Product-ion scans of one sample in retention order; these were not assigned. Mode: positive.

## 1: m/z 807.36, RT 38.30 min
> 40 %: 607.3531
10–40 %: 359.2042 / 745.3112
≤ 10 %: 341.2692 / 608.3547 / 621.3915 / 744.5204

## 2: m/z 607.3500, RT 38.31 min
> 40 %: 359.2184
10–40 %: 341.2307 / 361.3632
≤ 10 %: 261.2794 / 303.2819

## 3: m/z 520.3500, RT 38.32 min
> 40 %: 236.0731 / 502.3302
10–40 %: 406.2100 / 414.7992 / 503.3672
≤ 10 %: 144.0361 / 221.1102 / 237.1824 / 242.9762 / 290.1620 / 334.6657 / 384.3570 / 417.2958 / 419.3706

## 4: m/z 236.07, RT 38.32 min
> 40 %: 100.0720 / 144.1039
10–40 %: 85.0167 / 86.9657 / 129.0478 / 159.1206
≤ 10 %: 74.9772 / 102.9294 / 177.1099 / 195.1383

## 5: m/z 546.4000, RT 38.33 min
> 40 %: 236.1383 / 528.3364
10–40 %: 529.4056
≤ 10 %: 237.1275 / 290.1456 / 370.2059 / 410.1768 / 425.2819 / 442.4324

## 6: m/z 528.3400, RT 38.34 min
> 40 %: 200.1346 / 425.2984
10–40 %: 426.3413
≤ 10 %: 147.0742 / 149.0809 / 154.9401 / 183.2023 / 198.0218 / 227.1391 / 233.2119 / 272.3170 / 328.9559 / 448.7555

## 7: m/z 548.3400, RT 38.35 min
> 40 %: 236.0880 / 529.3026
10–40 %: 237.1144 / 530.3959
≤ 10 %: 238.1612 / 291.2278 / 371.2108 / 410.9613 / 475.0465 / 531.3492

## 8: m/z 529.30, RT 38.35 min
> 40 %: 426.3670
10–40 %: 200.1098 / 201.0558 / 425.3993 / 470.4762
≤ 10 %: 149.1488 / 180.9587 / 184.1815 / 190.1688 / 198.1068 / 218.0702 / 318.1866 / 423.7473 / 427.2854

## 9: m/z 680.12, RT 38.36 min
> 40 %: 623.3212 / 661.2504 / 662.3256 / 663.3871 / 678.5093
10–40 %: 298.0834 / 478.4141 / 544.2751 / 567.3121 / 577.3522 / 621.2485 / 622.4745 / 632.7478 / 635.0694 / 643.6277 / 647.4806 / 660.3288
≤ 10 %: 618.8243

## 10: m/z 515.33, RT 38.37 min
> 40 %: 285.2130
10–40 %: 185.1132 / 187.1612 / 211.1443 / 213.1250
≤ 10 %: 143.0712 / 147.0977 / 157.0767 / 159.1982 / 181.0536 / 198.9459 / 209.2169 / 227.1084 / 229.0912 / 231.2633 / 269.2144 / 287.2155 / 339.2379

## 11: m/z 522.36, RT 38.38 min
> 40 %: 236.0599 / 504.3626
10–40 %: 237.0663 / 503.3550 / 505.3273 / 512.8757
≤ 10 %: 144.0723 / 290.1946 / 513.8701

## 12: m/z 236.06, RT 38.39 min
> 40 %: 100.0230 / 140.9043 / 144.0856
10–40 %: 75.0136 / 84.9538 / 102.9395 / 128.9868 / 141.9460 / 159.0827
≤ 10 %: 68.9061 / 87.0804 / 104.9617 / 110.9585

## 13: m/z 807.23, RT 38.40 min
> 40 %: 607.3730
10–40 %: 359.2479 / 745.2955
≤ 10 %: 361.3906 / 621.4228 / 744.3234

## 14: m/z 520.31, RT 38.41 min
> 40 %: 236.0959 / 502.3197
10–40 %: 406.1937 / 503.3928
≤ 10 %: 144.0663 / 221.0279 / 237.2537 / 281.0994 / 290.2108 / 334.6928 / 356.7291 / 384.3239 / 399.2968 / 414.8456 / 417.2594 / 419.3011 / 442.3108 / 475.8677

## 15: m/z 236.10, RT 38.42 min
> 40 %: 100.1022 / 144.0650
10–40 %: 84.9263 / 86.9414 / 140.9653
≤ 10 %: 103.0702 / 128.9466 / 130.0999 / 159.1037 / 176.8687

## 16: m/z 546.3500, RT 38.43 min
> 40 %: 236.0916 / 528.3592
10–40 %: 237.1839 / 529.3740
≤ 10 %: 218.0997 / 290.1229 / 370.2027 / 476.2430

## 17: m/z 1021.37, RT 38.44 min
> 40 %: 309.1116 / 343.0208 / 353.0497 / 397.1222 / 562.9448 / 977.4333 / 1003.0922
10–40 %: 299.3054 / 355.1407 / 485.2033 / 573.3391 / 721.7642 / 723.3517 / 889.2030 / 902.7384 / 933.4650 / 960.4855 / 993.0982

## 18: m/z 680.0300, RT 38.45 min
> 40 %: 661.3358 / 662.4355
10–40 %: 298.1976 / 477.3647 / 478.4257 / 516.4734 / 544.4799 / 567.2174 / 605.2085 / 616.6915 / 620.3067 / 622.2167 / 623.2740 / 633.2381 / 643.6810 / 660.3264 / 663.3858 / 678.3766

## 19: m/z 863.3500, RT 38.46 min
> 40 %: 359.2338 / 661.4111 / 663.4745
10–40 %: 662.5645 / 664.5624 / 799.3209 / 800.4784 / 801.4393 / 843.3948 / 844.3527 / 845.2706
≤ 10 %: 303.1516 / 341.3092 / 360.3072 / 361.3620 / 377.3335 / 379.2873

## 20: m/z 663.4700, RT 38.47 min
> 40 %: 359.2205
10–40 %: 360.2209 / 361.2531
≤ 10 %: 243.1741 / 303.2521 / 341.2075 / 362.3513

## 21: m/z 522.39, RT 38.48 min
> 40 %: 236.1373 / 504.3372 / 512.9556
10–40 %: 237.0971 / 503.3393 / 505.3417
≤ 10 %: 143.9784 / 290.0793 / 414.8011

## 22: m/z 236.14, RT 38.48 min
> 40 %: 144.1389
10–40 %: 100.1259 / 129.0622
≤ 10 %: 84.9548 / 86.9699 / 102.9107 / 140.9514 / 145.0744

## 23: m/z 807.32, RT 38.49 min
> 40 %: 607.3730
10–40 %: 359.1858 / 745.3148
≤ 10 %: 341.2931 / 361.3435 / 621.3887 / 744.5058

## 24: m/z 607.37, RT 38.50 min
> 40 %: 359.1677
10–40 %: 341.2783 / 361.3137
≤ 10 %: 243.0906 / 261.2108 / 303.2506 / 305.2768 / 360.2050

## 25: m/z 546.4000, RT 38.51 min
> 40 %: 236.1116 / 528.3364
10–40 %: 529.3167
≤ 10 %: 237.1842 / 290.1775 / 370.3049 / 425.2877

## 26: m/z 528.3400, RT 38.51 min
> 40 %: 200.0552 / 425.2241
10–40 %: 426.3076 / 469.3842 / 470.4657
≤ 10 %: 161.1455 / 186.0647 / 194.1613 / 213.2171 / 403.0669 / 410.1150 / 435.9074

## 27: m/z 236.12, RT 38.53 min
> 40 %: 144.1199
10–40 %: 87.0183 / 100.0212 / 128.9811 / 158.9856
≤ 10 %: 74.8866 / 84.9184 / 140.9847

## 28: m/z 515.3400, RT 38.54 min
> 40 %: 285.1315
10–40 %: 170.9930 / 211.1166
≤ 10 %: 157.0395 / 159.0551 / 161.1034 / 168.9449 / 173.1151 / 185.0842 / 187.1285 / 213.1981 / 225.0822 / 227.0708 / 241.1178 / 269.2919 / 286.1067 / 287.1174 / 339.1526

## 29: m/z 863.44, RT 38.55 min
> 40 %: 359.2010 / 661.4550 / 663.4521
10–40 %: 662.6220 / 664.4191 / 799.2698 / 800.3712 / 801.3171 / 843.3452 / 844.4598
≤ 10 %: 341.2988 / 360.2164 / 361.3347 / 377.2872 / 379.2520 / 677.4462 / 845.3564

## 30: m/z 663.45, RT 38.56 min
> 40 %: 359.1805
10–40 %: 360.2872 / 361.2844
≤ 10 %: 261.2848 / 303.2720 / 341.2297 / 362.3918 / 377.3352

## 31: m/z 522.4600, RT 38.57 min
> 40 %: 236.0984 / 504.3444 / 512.8439
10–40 %: 237.1939 / 503.3308 / 505.3412
≤ 10 %: 144.0246 / 290.2325 / 414.7404 / 513.7170

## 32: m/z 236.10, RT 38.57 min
> 40 %: 100.0470 / 144.0399
10–40 %: 85.1162 / 129.1126
≤ 10 %: 75.0172 / 86.9572 / 141.0994 / 145.1079 / 159.1628

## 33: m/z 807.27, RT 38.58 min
> 40 %: 607.3656
10–40 %: 359.2917 / 745.3506
≤ 10 %: 361.3535 / 744.5984 / 789.2409

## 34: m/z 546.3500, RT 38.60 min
> 40 %: 236.0796 / 528.3696
10–40 %: 529.4692
≤ 10 %: 237.2209 / 290.1987 / 370.2910 / 410.2180 / 425.2495

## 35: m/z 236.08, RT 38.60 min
> 40 %: 100.0584 / 144.0320
10–40 %: 128.9651 / 176.9074
≤ 10 %: 84.9371 / 103.0316 / 141.1106 / 144.8968 / 147.0004 / 158.9998 / 218.2167

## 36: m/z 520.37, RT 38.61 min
> 40 %: 236.0763 / 502.4044
10–40 %: 237.1514 / 290.1917 / 503.4285
≤ 10 %: 144.0588 / 200.1686 / 384.2307 / 406.3199 / 417.4511

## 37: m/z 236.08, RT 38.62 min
> 40 %: 100.1090 / 144.1066
10–40 %: 87.0234 / 129.0405 / 140.8998 / 145.0148 / 158.9513 / 177.0362
≤ 10 %: 75.0545

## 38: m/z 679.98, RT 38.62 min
> 40 %: 660.3945 / 661.3494 / 662.4716
10–40 %: 477.2850 / 540.2576 / 542.4653 / 567.2210 / 612.7577 / 619.6620 / 620.5338 / 622.1905 / 623.1833 / 624.3900 / 644.2350 / 646.5037 / 663.3292
≤ 10 %: 441.0062 / 543.4979

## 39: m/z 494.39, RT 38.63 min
> 40 %: 236.0928 / 476.2732
10–40 %: 439.1369 / 477.3987
≤ 10 %: 144.0849 / 162.0868 / 237.1105 / 383.1280 / 391.2537 / 430.8457

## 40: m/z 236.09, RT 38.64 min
> 40 %: 144.0521
10–40 %: 86.9687 / 100.1037 / 128.9441
≤ 10 %: 84.9074 / 102.9725 / 140.9695 / 158.9567

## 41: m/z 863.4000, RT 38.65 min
> 40 %: 359.1891 / 661.4455 / 663.4494
10–40 %: 662.6296 / 664.4483 / 799.2692 / 800.3557 / 801.3427 / 843.3024
≤ 10 %: 303.2641 / 360.2761 / 361.2385 / 377.2582 / 379.3166 / 515.2764 / 677.4686 / 844.3562 / 845.3414

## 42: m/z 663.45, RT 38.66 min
> 40 %: 359.2028
10–40 %: 360.1996 / 361.2513
≤ 10 %: 261.1741 / 303.2484 / 341.2332 / 377.2876

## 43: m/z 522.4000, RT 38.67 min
> 40 %: 236.1217 / 503.3532 / 504.3286 / 512.7336
10–40 %: 237.1125 / 290.1733 / 505.3079 / 513.4238
≤ 10 %: 144.0215 / 238.1251 / 291.1053 / 415.3825

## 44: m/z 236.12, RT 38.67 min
> 40 %: 100.0957 / 143.9837
10–40 %: 85.0333 / 102.9621 / 141.0307 / 145.1180
≤ 10 %: 75.0316 / 79.0886 / 86.9606 / 129.1606 / 159.0753

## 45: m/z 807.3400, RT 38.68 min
> 40 %: 607.4014
10–40 %: 359.2094 / 745.4044
≤ 10 %: 341.1889 / 361.2455 / 606.5009 / 621.3903 / 744.4833

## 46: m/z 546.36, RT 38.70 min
> 40 %: 236.0558 / 528.3408
10–40 %: 237.1166 / 529.3835
≤ 10 %: 200.1393 / 290.2547 / 370.2017 / 410.1036 / 490.2789

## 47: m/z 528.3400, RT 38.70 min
> 40 %: 425.3108
10–40 %: 200.1022 / 426.3782
≤ 10 %: 153.0714 / 161.1900 / 211.2365 / 214.1197 / 218.0118 / 269.2037 / 277.2591 / 335.0191 / 369.2390 / 433.4744 / 457.1897 / 469.4648 / 509.8415 / 511.2244

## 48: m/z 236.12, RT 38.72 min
> 40 %: 144.0274
10–40 %: 86.9599 / 100.1152 / 129.0197
≤ 10 %: 85.0159 / 101.0022 / 102.9052

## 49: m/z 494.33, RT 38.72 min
> 40 %: 236.0896 / 476.3147
10–40 %: 439.1248 / 477.2934
≤ 10 %: 144.0294 / 162.0924 / 237.2009 / 383.1885

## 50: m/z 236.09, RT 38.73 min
> 40 %: 100.0262 / 144.0898
10–40 %: 85.0296 / 87.0435 / 102.9361 / 128.9204 / 141.0102 / 145.0784 / 158.8398
≤ 10 %: 75.0106

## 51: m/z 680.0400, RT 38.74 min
> 40 %: 660.5707 / 661.4584 / 662.4244 / 663.3825
10–40 %: 298.2854 / 542.8005 / 620.6210 / 622.5046 / 623.3136 / 632.4041 / 634.3872 / 642.6382 / 670.4421 / 678.5182
≤ 10 %: 413.1364 / 567.2690 / 605.2128 / 624.2331

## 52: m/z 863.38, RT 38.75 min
> 40 %: 359.2212 / 661.3928 / 663.4781
10–40 %: 662.5554 / 799.2938 / 800.3089 / 801.2991 / 843.3052
≤ 10 %: 303.2912 / 341.2237 / 360.3170 / 361.3027 / 377.2382 / 379.3108 / 664.4756 / 677.4983 / 844.3766 / 845.3000

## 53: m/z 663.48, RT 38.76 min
> 40 %: 359.2017
10–40 %: 360.2294 / 361.2188
≤ 10 %: 261.2175 / 303.1741 / 341.2379 / 377.2938 / 379.3206

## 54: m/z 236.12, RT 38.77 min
> 40 %: 100.1111 / 144.0482
10–40 %: 84.9751 / 86.9685 / 145.1668 / 159.2000 / 177.0701
≤ 10 %: 101.0500 / 129.1166 / 142.1873

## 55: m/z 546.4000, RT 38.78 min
> 40 %: 236.0931 / 528.3704
10–40 %: 529.4542
≤ 10 %: 237.1313 / 290.2059 / 370.2225 / 410.2291

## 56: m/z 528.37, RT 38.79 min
> 40 %: 200.0685 / 425.2417
10–40 %: 159.1048 / 162.0350 / 167.1570 / 201.0503 / 426.2443 / 469.4708 / 470.3701
≤ 10 %: 142.9500 / 186.0736 / 187.0129 / 189.2215 / 217.9304 / 238.9508 / 361.0609 / 429.0990

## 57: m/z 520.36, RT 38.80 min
> 40 %: 236.0864 / 502.3048
10–40 %: 503.3319
≤ 10 %: 144.1610 / 237.0893 / 290.1110 / 384.1812 / 416.3888

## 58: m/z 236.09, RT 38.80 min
> 40 %: 144.1674
10–40 %: 86.9158 / 100.1019
≤ 10 %: 74.9123 / 84.9911 / 103.0894 / 141.0322 / 158.9234

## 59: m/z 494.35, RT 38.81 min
> 40 %: 236.0918 / 476.2940
10–40 %: 237.0936 / 439.1941 / 477.3309
≤ 10 %: 144.0750 / 162.0782 / 200.1196 / 383.1513

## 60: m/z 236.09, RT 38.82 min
> 40 %: 100.0839 / 144.1063
10–40 %: 87.0342 / 128.9450 / 158.9899
≤ 10 %: 73.0582 / 75.0353 / 85.0141 / 140.9599 / 177.0441

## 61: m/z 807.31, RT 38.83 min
> 40 %: 607.3395
10–40 %: 359.2024 / 745.3837
≤ 10 %: 341.2542 / 608.3581 / 621.3477 / 744.5408 / 789.3450

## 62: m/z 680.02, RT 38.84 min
> 40 %: 623.1955 / 660.5648 / 661.4503 / 662.3625 / 663.2300
10–40 %: 298.1855 / 533.4397 / 542.7131 / 551.4433 / 573.1729 / 577.4279 / 605.3495 / 621.5931 / 624.1512 / 637.5444 / 643.4269 / 644.4287 / 670.7543

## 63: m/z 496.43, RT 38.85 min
> 40 %: 236.0645 / 477.4066 / 478.3736
10–40 %: 237.1056 / 439.1548 / 479.4048
≤ 10 %: 144.0447 / 375.2766 / 383.1407 / 440.2452

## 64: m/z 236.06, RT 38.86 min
> 40 %: 144.0037
10–40 %: 86.9776 / 99.9951 / 145.1269 / 158.9857 / 176.9511
≤ 10 %: 75.0065 / 85.0506 / 101.0358 / 109.0100 / 140.9942 / 160.0536

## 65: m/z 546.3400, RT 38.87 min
> 40 %: 236.1048 / 528.3768
10–40 %: 529.4449
≤ 10 %: 237.1978 / 290.1010 / 330.1739 / 370.2997 / 410.4275

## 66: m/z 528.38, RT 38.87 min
> 40 %: 200.0789 / 425.2693
10–40 %: 162.1667 / 182.9159 / 201.0490 / 426.2298 / 469.4461 / 518.3829
≤ 10 %: 147.1574 / 185.2149 / 221.1189 / 257.2312 / 370.7734 / 447.9232 / 468.6814 / 485.3194 / 499.8880 / 509.4648

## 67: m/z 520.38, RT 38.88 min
> 40 %: 236.0920 / 502.3184
10–40 %: 237.1110 / 503.3156
≤ 10 %: 144.0443 / 158.9981 / 290.1933 / 384.1483 / 399.2833 / 416.2896

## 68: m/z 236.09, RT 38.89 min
> 40 %: 100.0816 / 143.9861
10–40 %: 129.0343 / 141.0772
≤ 10 %: 84.8706 / 102.9480 / 145.1191 / 162.9720 / 177.1181

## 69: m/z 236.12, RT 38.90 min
> 40 %: 144.0367
10–40 %: 86.9868 / 100.1049 / 128.8697 / 141.0267 / 159.0622
≤ 10 %: 74.9623 / 85.0266 / 102.9807 / 145.0265 / 176.8737

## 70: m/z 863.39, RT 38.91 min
> 40 %: 359.2208 / 661.4092 / 663.4722
10–40 %: 662.5692 / 799.3107 / 801.4074
≤ 10 %: 303.1745 / 341.2646 / 360.2733 / 361.2902 / 377.2278 / 379.3158 / 664.5063 / 677.4883 / 800.3546 / 843.3046 / 844.3662 / 845.4075

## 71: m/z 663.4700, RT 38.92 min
> 40 %: 359.1669
10–40 %: 360.2816 / 361.3296
≤ 10 %: 261.1013 / 303.2164 / 341.3310 / 362.3108 / 377.1982

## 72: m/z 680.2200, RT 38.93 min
> 40 %: 663.3057
10–40 %: 623.4310 / 660.5941 / 661.3571 / 662.4506
≤ 10 %: 413.3217 / 543.4111 / 605.3804 / 610.5655 / 620.7352 / 622.7382 / 624.4245 / 636.1797 / 644.7433 / 678.4882

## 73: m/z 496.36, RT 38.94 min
> 40 %: 236.1138 / 478.3237
10–40 %: 237.0985 / 439.2011 / 477.2342 / 479.3422
≤ 10 %: 144.0825 / 383.1396 / 440.2645

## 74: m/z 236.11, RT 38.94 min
> 40 %: 100.1052 / 144.0016
10–40 %: 84.9088 / 86.9783 / 101.0451 / 128.9291 / 145.0821 / 158.9752
≤ 10 %: 74.9807 / 159.9902 / 176.8351

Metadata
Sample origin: Ostreococcus marinus
Acquired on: LTQ XL
Study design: Total lipid extracts of five marine eukaryotic phytoplankton cultures were profiled by intact polar lipid mass spectrometry in positive mode. The design compares lipid profiles across different phytoplankton species, with one Pelagomonas culture grown without iron.
Preparation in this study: Total lipid extracts of phytoplankton cultures analysed by LC-MS on an LTQ XL in positive ion mode.
Method: LTQ XL, positive mode
Extract: total lipid extract
Title: Eukaryotic marine phytoplankton cultures total lipid extracts positive mode
Repository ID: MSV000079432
